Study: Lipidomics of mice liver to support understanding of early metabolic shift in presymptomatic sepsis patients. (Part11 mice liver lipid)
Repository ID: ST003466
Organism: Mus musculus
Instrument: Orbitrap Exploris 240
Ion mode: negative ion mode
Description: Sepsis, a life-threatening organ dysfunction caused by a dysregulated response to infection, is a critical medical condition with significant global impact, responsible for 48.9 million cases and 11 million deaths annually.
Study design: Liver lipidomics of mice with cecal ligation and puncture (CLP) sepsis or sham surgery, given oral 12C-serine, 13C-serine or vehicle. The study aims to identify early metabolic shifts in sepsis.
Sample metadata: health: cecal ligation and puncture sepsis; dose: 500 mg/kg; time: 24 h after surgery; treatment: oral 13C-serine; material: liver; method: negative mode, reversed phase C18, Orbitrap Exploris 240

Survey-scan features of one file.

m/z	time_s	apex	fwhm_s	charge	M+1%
858.526	582	1.9e6	13	1	61
920.496	583	1.2e6	12	1	59
923.582	583	1.1e6	14	1	32
1052.535	583	4.5e5	16	-	-
988.484	584	5.5e5	13	1	60
831.595	584	1.0e6	14	1	34
926.514	584	4.7e5	14	1	54
906.556	585	3.7e5	14	-	-
803.105	586	5.6e5	10	1	77
816.554	588	6.2e5	11	1	52
880.606	589	1.4e6	11	1	55
242.943	595	3.6e5	15	-	-
219.845	596	4.6e5	14	-	-
767.542	600	4.8e5	11	1	30
766.539	603	9.2e5	10	-	-
834.602	603	4.1e5	12	1	20
202.079	604	8.4e5	13	1	16
249.978	604	6.2e5	3	1	10
822.563	604	4.6e5	14	1	54
235.926	604	4.5e5	3	-	-
239.949	604	4.2e5	3	-	-
225.897	604	3.6e5	3	-	-
1028.536	605	9.3e5	15	-	-
966.565	605	8.3e5	15	-	-
914.552	605	3.8e5	13	1	78
830.591	605	4.2e7	12	1	53
898.578	605	3.7e6	14	1	56
960.549	605	1.9e6	13	1	57
847.580	605	4.1e5	14	1	56
820.563	606	1.1e6	13	1	54
882.553	606	6.0e5	14	-	-
965.195	607	6.8e5	8	1	93
967.569	608	4.8e5	15	1	32
1029.539	609	4.7e5	16	-	-
888.550	609	4.4e5	15	-	-
716.523	611	5.9e5	14	1	45
299.002	612	7.7e5	39	-	-
346.018	612	5.5e5	27	-	-
856.606	613	9.1e5	12	1	52
341.049	614	4.4e5	18	1	15
